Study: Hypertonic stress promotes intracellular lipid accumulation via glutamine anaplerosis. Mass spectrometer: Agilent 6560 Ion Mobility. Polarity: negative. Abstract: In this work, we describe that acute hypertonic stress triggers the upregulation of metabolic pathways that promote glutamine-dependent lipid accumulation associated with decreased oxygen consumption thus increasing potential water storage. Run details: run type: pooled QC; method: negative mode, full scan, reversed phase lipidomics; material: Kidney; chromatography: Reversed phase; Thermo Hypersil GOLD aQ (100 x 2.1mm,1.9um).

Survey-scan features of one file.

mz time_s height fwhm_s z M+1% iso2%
286.9990 1210 1.8e4 248 - - -
241.0076 1210 1.5e4 247 - - -
429.0165 1210 1.4e4 452 - - -
262.9934 1210 1.3e4 8 - - -
1043.0667 1210 1.1e4 394 - - -
238.9950 1210 7.8e3 18 - - -
329.0052 1211 1.4e4 197 - - -
170.9879 1211 7.8e3 5 - - -
1137.0765 1212 8.8e3 325 - - -
373.1861 1212 8.7e3 176 - - -
254.9935 1213 1.4e4 17 - - -
271.0053 1213 1.2e4 33 - - -
999.0644 1213 1.1e4 438 - - -
1007.0659 1213 1.1e4 402 - - -
487.0200 1215 1.8e4 445 - - -
305.0207 1215 1.3e4 54 - - -
267.0056 1215 1.0e4 15 - - -
207.0045 1215 8.9e3 26 - - -
279.0019 1217 1.2e4 175 - - -
199.0002 1217 8.1e3 88 - - -
260.9960 1218 9.9e3 11 - - -
411.0137 1219 1.4e4 448 - - -
216.9918 1221 1.2e4 153 - - -
230.9876 1222 1.2e4 22 - - -
232.9851 1222 9.9e3 113 - - -
257.1387 1222 8.9e3 57 - - -
339.0071 1223 1.9e4 445 - - -
231.0039 1223 1.1e4 22 - - -
266.9998 1223 1.1e4 41 - - -
666.5097 1223 9.2e3 137 - - -
200.9995 1223 8.1e3 15 - - -
242.9915 1226 1.5e4 23 - - -
893.0566 1226 1.3e4 442 - - -
1167.0792 1226 8.5e3 294 - - -
297.0158 1226 8.2e3 11 - - -
170.9874 1226 7.9e3 24 - - -
307.0033 1228 1.9e4 445 - - -
515.0223 1228 1.7e4 341 - - -
641.0346 1228 1.5e4 449 - - -
261.0002 1228 1.0e4 53 - - -
1179.0793 1228 8.0e3 139 - - -
253.0085 1228 7.8e3 56 - - -
304.9973 1229 1.5e4 45 - - -
401.0385 1229 9.8e3 15 - - -
517.0210 1230 1.5e4 324 - - -
255.0026 1230 1.1e4 12 - - -
313.2380 1230 8.4e3 79 - - -
1193.0805 1230 8.0e3 119 - - -
503.0202 1232 1.4e4 147 - - -
299.1497 1232 8.5e3 81 - - -
1209.0816 1232 7.9e3 26 - - -
397.0131 1233 1.4e4 148 - - -
260.9958 1233 9.4e3 9 - - -
214.9943 1233 8.8e3 34 - - -
215.1282 1233 8.8e3 24 - - -
489.0193 1234 1.4e4 141 - - -
337.0274 1234 1.2e4 8 - - -
679.0373 1235 1.4e4 378 - - -
243.0040 1235 1.0e4 15 - - -
431.2282 1235 8.0e3 148 - - -
265.0088 1236 1.0e4 58 - - -
257.1753 1236 8.5e3 84 - - -
489.2715 1236 8.0e3 11 - - -
162.9981 1236 7.7e3 34 - - -
336.9996 1237 1.4e4 8 - - -
1021.0667 1238 1.0e4 397 - - -
779.0468 1239 1.4e4 447 - - -
303.0016 1240 1.3e4 11 - - -
343.0054 1241 1.4e4 446 - - -
949.0611 1242 1.1e4 400 - - -
519.0236 1243 1.7e4 443 - - -
369.0026 1243 1.7e4 13 - - -
369.0336 1243 1.1e4 13 - - -
357.1896 1243 8.5e3 13 - - -
1012.0603 1243 8.0e3 63 - - -
1197.0825 1244 7.8e3 21 - - -
264.9911 1245 1.6e4 58 - - -
323.0102 1246 2.2e4 446 - - -
333.0091 1246 1.7e4 378 - - -
336.9993 1247 1.4e4 15 - - -
244.9969 1247 1.4e4 43 - - -
337.0272 1247 1.1e4 15 - - -
251.0036 1247 1.0e4 14 - - -
273.0102 1248 1.5e4 173 - - -
451.0170 1249 1.7e4 390 - - -
765.0454 1250 1.4e4 446 - - -
491.0194 1250 1.4e4 306 - - -
473.0171 1250 1.3e4 13 - - -
311.0046 1250 1.0e4 177 - - -
178.9940 1251 8.5e3 9 - - -
415.0153 1252 1.8e4 446 - - -
421.0135 1252 1.7e4 447 - - -
345.0081 1253 1.4e4 205 - - -
292.9996 1253 1.0e4 21 - - -
201.0000 1253 8.0e3 11 - - -
483.0186 1254 1.6e4 157 - - -
1087.0712 1254 9.7e3 389 - - -
321.0079 1255 1.5e4 448 - - -
274.9985 1255 1.4e4 117 - - -
523.0219 1255 1.3e4 83 - - -
